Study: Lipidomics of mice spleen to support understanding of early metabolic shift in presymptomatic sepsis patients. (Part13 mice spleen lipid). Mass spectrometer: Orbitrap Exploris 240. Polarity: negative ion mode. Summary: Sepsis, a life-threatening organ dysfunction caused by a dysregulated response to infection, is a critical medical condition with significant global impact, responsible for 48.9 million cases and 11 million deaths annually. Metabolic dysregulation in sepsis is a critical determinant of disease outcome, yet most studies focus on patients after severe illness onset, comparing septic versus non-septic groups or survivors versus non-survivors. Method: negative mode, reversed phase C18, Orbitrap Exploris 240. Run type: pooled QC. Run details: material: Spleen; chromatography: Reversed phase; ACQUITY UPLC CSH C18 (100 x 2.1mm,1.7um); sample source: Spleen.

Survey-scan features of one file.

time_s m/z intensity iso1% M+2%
442 803.196 3.3e6 76 60
445 206.973 4.5e6 5 2
451 932.105 9.7e6 - -
452 922.077 6.7e6 90 98
452 903.152 1.1e7 81 68
453 869.165 1.5e7 78 100
453 933.106 8.4e6 84 46
453 896.187 5.5e6 81 73
454 947.181 9.8e6 80 73
454 815.178 5.5e6 82 -
454 202.079 4.5e6 - -
454 743.139 2.5e8 72 59
454 833.189 2.0e7 - -
454 834.189 1.8e7 75 42
454 789.144 1.6e7 62 52
454 852.575 7.7e6 54 17
454 788.523 4.4e6 - -
455 727.108 4.8e6 73 53
455 810.528 8.8e6 51 16
455 818.157 6.4e6 81 42
456 817.155 7.5e6 - -
458 803.196 1.1e7 75 63
461 667.141 8.4e7 63 51
461 902.113 1.2e7 74 61
461 802.560 3.2e7 48 13
461 595.101 2.2e7 56 42
461 892.084 6.5e6 74 88
461 713.146 6.0e6 66 51
461 793.168 5.0e6 78 87
461 593.122 2.9e6 55 -
462 873.160 8.6e6 77 62
467 206.973 2.8e6 - -
470 843.167 4.5e6 66 56
473 869.165 4.6e6 82 100
474 743.139 1.9e7 71 58
474 833.189 6.1e6 79 68
474 893.155 4.5e6 85 74
474 947.181 4.2e6 83 68
474 567.088 4.0e6 48 35
474 786.529 3.0e6 53 -
474 879.194 4.5e6 86 74
474 521.082 3.4e6 46 31
475 828.576 7.2e6 52 15
476 738.508 1.1e7 48 13
478 1040.122 3.1e6 89 109
480 1023.196 8.4e6 56 27
482 953.130 3.7e6 71 67
483 223.028 5.2e7 - -
483 387.097 1.5e7 30 18
483 977.230 5.1e6 92 70
483 298.046 2.8e6 - -
484 951.235 3.6e8 88 81
484 313.078 1.4e8 24 14
484 239.060 9.4e7 - -
484 941.206 1.6e7 80 106
484 241.056 9.7e6 - -
484 224.027 7.1e6 9 7
484 968.224 6.5e6 81 82
485 297.047 1.4e7 - -
485 240.059 1.2e7 7 7
485 1030.092 2.8e6 94 -
485 1021.196 1.1e7 83 -
485 461.116 9.6e6 36 23
485 225.025 5.0e6 - -
485 1032.091 4.1e6 73 56
485 579.070 2.8e6 60 38
486 507.121 3.5e6 44 29
487 202.079 7.1e6 14 -
489 789.144 3.0e7 71 56
489 815.178 1.1e7 68 58
490 743.139 3.5e8 70 60
490 833.189 3.8e7 77 66
490 764.522 8.7e6 52 -
493 869.165 1.4e7 83 101
493 797.603 5.5e6 51 12
494 947.181 1.1e7 78 66
494 903.152 7.0e6 80 68
494 932.105 5.6e6 79 67
494 896.186 4.7e6 70 68
494 922.076 4.6e6 - -
494 923.078 4.5e6 - -
495 924.076 5.0e6 65 46
497 567.088 9.4e6 50 34
497 521.083 5.7e6 41 30
497 714.508 3.9e6 42 -
497 828.576 2.9e6 54 20
497 879.194 2.8e6 71 69
500 667.141 1.1e7 66 53
500 746.512 1.6e7 48 13
502 937.181 2.8e6 86 79
504 893.155 6.5e6 84 73
515 772.528 3.3e6 49 15
523 812.581 2.8e6 51 16
535 838.596 4.1e6 - -
541 1085.128 8.5e6 103 103
542 722.513 2.6e7 46 12
546 907.207 6.3e6 81 75
546 1021.200 3.7e6 83 80
546 943.184 2.8e6 79 97
547 817.158 2.3e7 78 65
548 727.108 1.0e7 68 53
548 1027.160 3.9e6 - -
550 1026.161 4.0e6 - -
550 1025.158 3.7e6 - -
551 748.528 7.9e6 46 12
551 953.122 3.6e6 94 87
554 778.560 3.8e7 45 13
554 206.973 4.9e6 - -
570 1085.128 3.7e6 101 103
572 804.576 2.1e7 49 14
572 961.212 8.3e6 76 68
573 727.108 1.0e7 - -
574 817.157 2.6e7 78 68
574 728.108 7.1e6 - -
574 729.106 5.6e6 50 22
574 945.182 3.4e6 68 48
575 907.207 9.8e6 80 73
575 1021.200 4.4e6 86 85
576 943.184 3.1e6 95 -
586 582.510 4.7e6 41 10
587 1085.128 3.4e6 101 103
589 854.591 1.3e7 51 15
589 790.539 9.0e6 51 16
592 803.105 1.3e7 78 67
592 830.591 3.7e6 51 15
596 1071.167 2.9e6 96 101
611 893.155 9.3e6 81 72
611 803.105 2.7e6 - -
612 875.145 5.6e6 85 76
612 965.195 1.4e7 95 89
614 830.591 8.8e6 51 15
619 1025.162 1.5e7 97 98
626 1085.128 3.5e6 101 98
629 817.157 9.2e6 74 66
629 907.208 6.6e6 82 72
629 965.195 3.0e6 - -
629 743.139 2.0e7 75 59
630 746.137 5.7e6 45 -
630 727.107 2.6e6 75 57
632 1051.249 3.5e6 99 90
633 239.060 5.2e7 - -
633 223.028 4.1e7 - -
633 297.047 7.5e6 - -
633 224.027 5.0e6 - -
633 225.025 4.2e6 - -
633 1093.240 3.2e6 109 -
633 1025.253 2.5e8 96 90
633 313.078 5.7e7 23 14
633 387.097 1.6e7 33 19
633 1017.223 1.5e7 73 49
633 1015.224 1.3e7 88 -
633 1042.242 7.3e6 100 84
633 240.059 6.8e6 10 7
633 241.056 5.2e6 - -
634 202.079 5.7e6 - -
634 766.539 3.2e7 48 14
638 1095.216 8.2e6 99 -
639 595.101 4.1e6 60 40
643 1116.139 3.4e6 68 49
643 1114.141 2.8e6 98 -
644 893.155 4.1e6 81 72
644 1106.110 4.0e6 80 64
644 965.195 3.7e6 97 93
644 1104.111 2.7e6 98 -
661 742.539 4.6e6 45 13
666 750.544 5.1e6 48 14
667 774.544 3.1e6 52 -
669 206.973 3.4e6 5 -
672 790.596 3.1e6 48 15
673 1025.162 6.4e6 97 95
688 743.139 4.7e6 69 58
721 750.544 7.5e6 47 13
731 1011.200 7.3e6 94 89
737 1025.162 4.3e6 97 92
755 1046.124 3.3e6 71 57
757 1035.231 6.2e6 87 76
757 1025.162 4.2e6 94 94
757 855.659 2.8e6 53 16
768 1004.170 3.1e6 - -
770 1011.200 1.2e7 96 87
770 1079.188 4.4e6 87 105
770 1002.172 3.7e6 - -
770 1092.058 3.2e6 78 64
770 1003.170 4.5e6 - -
771 1102.087 2.9e6 - -
774 794.570 3.3e6 53 15
784 1029.190 3.3e6 100 64
785 968.194 1.5e7 - -
785 875.145 1.0e7 83 75
785 1001.171 4.1e6 - -
789 593.122 5.7e6 54 34
791 1169.243 5.9e6 97 75
792 1099.272 4.6e8 102 103
792 239.060 1.6e8 - -
792 223.028 1.4e8 - -
792 313.078 6.0e7 19 13
792 1091.242 3.6e7 75 50
792 1090.244 2.9e7 - -
792 1089.243 2.6e7 - -
792 240.059 2.3e7 8 6
792 387.097 2.2e7 30 20
792 224.027 2.0e7 10 -
792 241.056 1.6e7 - -
792 225.025 1.3e7 - -
792 1118.264 1.1e7 59 38
792 297.047 1.0e7 30 17
792 1116.267 8.9e6 108 -
792 1168.258 5.6e6 - -
792 1126.269 3.4e6 107 65
792 1125.269 2.9e6 - -
792 953.123 2.9e6 92 -
792 1100.431 2.7e6 98 -
793 202.079 1.8e7 12 -
793 1115.210 1.8e7 79 81
793 203.087 4.5e6 - -
793 1167.258 4.2e6 - -
793 203.074 2.7e6 - -
793 965.195 1.1e8 89 83
793 1026.162 5.6e7 88 58
793 1025.161 5.4e7 - -
793 875.144 4.1e7 84 72
793 1071.167 2.7e7 105 101
793 803.105 7.4e6 57 59
793 894.156 5.9e6 82 44
793 935.110 4.2e6 53 47
794 1087.218 6.2e6 51 -
794 893.155 6.0e6 - -
794 1085.219 5.5e6 88 -
794 744.554 6.9e6 44 13
796 1011.200 1.9e7 91 86
796 1085.128 6.6e6 104 100
798 1161.218 5.5e6 100 108
799 1003.170 4.2e6 65 -
804 935.111 4.3e6 76 76
804 1163.217 2.9e6 72 42
805 1025.162 9.0e7 99 96
806 778.575 6.3e6 52 15
806 1139.154 3.9e6 88 101
806 1063.137 3.6e6 73 48
806 1062.139 3.0e6 - -
806 1061.139 2.8e6 - -
807 951.234 1.7e7 91 78
807 995.260 3.5e6 81 78
808 1011.200 3.9e7 93 90
808 1079.188 7.4e6 86 88
809 1153.187 2.7e6 81 62
810 965.195 1.3e8 94 89
810 875.145 4.7e7 84 72
810 1003.170 9.9e6 68 48
810 879.142 9.7e6 45 -
810 1001.171 8.8e6 91 -
810 893.155 5.4e6 - -
810 1030.184 3.2e6 68 43
810 1102.087 2.6e6 61 41
813 943.204 8.9e6 75 42
813 941.205 8.0e6 91 -
813 1019.221 6.7e6 97 78
813 951.234 1.1e8 88 78
813 815.178 9.8e6 82 65
813 905.228 8.3e6 92 77
813 743.139 5.4e6 67 50
813 593.122 4.3e6 56 35
815 965.195 1.6e8 93 87
815 875.145 6.2e7 83 71
815 803.105 1.1e7 - -
815 804.106 8.8e6 82 49
815 893.155 8.7e6 83 75
816 1011.200 4.4e7 93 96
817 925.662 2.8e6 63 -
817 1173.291 4.2e8 113 -
817 223.028 1.5e8 - -
817 239.060 1.5e8 - -
817 313.078 7.6e7 21 13
817 1165.261 2.7e7 67 49
817 224.027 2.0e7 7 -
817 1164.265 1.9e7 - -
817 240.059 1.8e7 9 9
817 297.047 1.5e7 - -
817 225.025 1.5e7 - -
817 241.056 1.5e7 - -
817 1163.265 1.5e7 - -
817 202.079 1.3e7 12 -
817 387.097 9.9e6 31 23
817 1190.282 9.2e6 118 -
817 1242.278 7.1e6 101 75
817 1241.275 4.4e6 - -
817 203.087 3.8e6 - -
817 1200.286 3.8e6 84 61
817 1174.117 3.3e6 65 51
817 298.047 3.2e6 - -
817 778.575 2.8e6 43 -
817 1174.466 2.6e6 - -
818 857.675 2.6e7 58 17
818 1085.128 8.3e6 93 100
818 1177.180 1.8e7 72 41
818 1175.185 1.4e7 111 -
819 815.178 2.0e7 81 72
819 743.139 1.4e7 72 58
819 593.122 3.5e6 - -
820 1115.212 5.3e7 105 108
820 1025.161 3.2e7 100 98
820 831.659 7.7e6 57 15
820 1097.201 3.6e6 105 -
820 1229.205 4.8e6 120 -
821 1161.227 6.0e6 81 61
822 1159.238 3.6e6 109 -
822 1278.102 3.9e6 110 84
822 1277.100 3.0e6 - -
826 639.128 8.2e6 51 35
826 1019.221 4.3e6 84 74
827 815.178 3.7e7 80 67
827 593.122 2.2e7 51 37
827 905.228 2.1e7 88 77
827 743.139 7.4e6 70 61
827 941.205 5.1e6 84 109
827 1153.187 2.9e6 87 65
827 968.226 2.8e6 86 75
831 1093.220 3.6e6 69 47
832 965.195 2.7e7 95 86
832 854.672 1.3e7 59 18
832 1055.245 1.2e7 103 96
832 875.145 8.4e6 82 70
832 1235.144 7.2e6 115 -
832 1170.238 3.3e6 96 60
833 828.656 4.8e6 52 16
835 690.604 9.3e6 49 17
836 743.139 4.9e7 70 56
836 965.195 3.8e7 97 82
836 1055.245 3.4e7 98 93
836 875.145 7.7e6 - -
836 876.145 7.2e6 81 51
836 1317.288 6.5e6 72 56
837 1247.310 3.1e8 116 -
837 223.028 9.1e7 - -
837 239.060 6.3e7 - -
837 313.078 6.2e7 23 14
837 1239.279 2.9e7 82 60
837 1025.161 2.7e7 98 93
837 1237.280 1.8e7 118 -
837 297.047 1.4e7 - -
837 202.079 1.2e7 11 -
837 1264.298 1.2e7 111 100
837 224.027 1.1e7 9 -
837 240.058 9.4e6 7 -
837 225.025 7.9e6 - -
837 387.097 7.3e6 37 19
837 241.056 5.9e6 - -
837 1316.297 5.0e6 - -
837 952.234 3.7e6 89 43
837 951.234 3.7e6 - -
837 1315.294 3.6e6 - -
837 203.087 3.6e6 - -
837 298.047 3.1e6 - -
837 1038.235 3.1e6 75 50
837 1037.234 2.9e6 - -
837 567.088 1.2e7 45 30
837 1097.201 4.8e6 105 101
837 521.082 3.9e6 52 31
838 1115.212 5.9e7 106 106
839 1267.226 3.7e6 75 47
839 1203.173 3.1e6 116 -
839 1265.227 2.8e6 - -
840 1277.101 3.7e6 122 -
842 1157.167 6.6e6 115 -
842 1055.245 3.5e7 98 94
842 461.116 1.1e7 43 26
842 1085.128 9.9e6 102 105
842 507.121 4.9e6 40 27
843 1169.237 3.9e6 99 103
844 1093.220 4.5e6 74 52
844 1091.222 3.6e6 96 -
844 789.144 4.9e6 66 52
844 1205.262 3.3e6 107 -
848 1115.212 2.2e7 107 -
848 1025.162 2.0e7 99 98
848 1153.188 2.8e6 80 59
850 1089.126 2.9e6 - -
851 1205.262 9.9e6 111 -
852 1266.230 3.1e6 - -
852 1191.232 2.8e6 80 41
853 1321.330 2.2e8 127 -
853 223.028 7.7e7 - -
853 239.060 4.1e7 - -
853 313.078 3.6e7 23 13
853 1313.299 2.2e7 84 67
853 1311.300 1.4e7 116 -
853 224.027 1.0e7 7 7
853 297.047 9.7e6 - -
853 1338.321 8.6e6 108 -
853 387.097 6.6e6 30 19
853 240.059 5.7e6 6 -
853 241.057 4.4e6 - -
854 225.025 7.3e6 - -
854 202.079 5.6e6 9 -
854 1389.314 4.0e6 119 -
854 1025.252 3.6e6 91 87
855 859.690 6.7e6 52 17
863 682.591 5.2e6 54 41
864 692.620 2.1e7 49 14
864 709.610 2.9e6 49 14
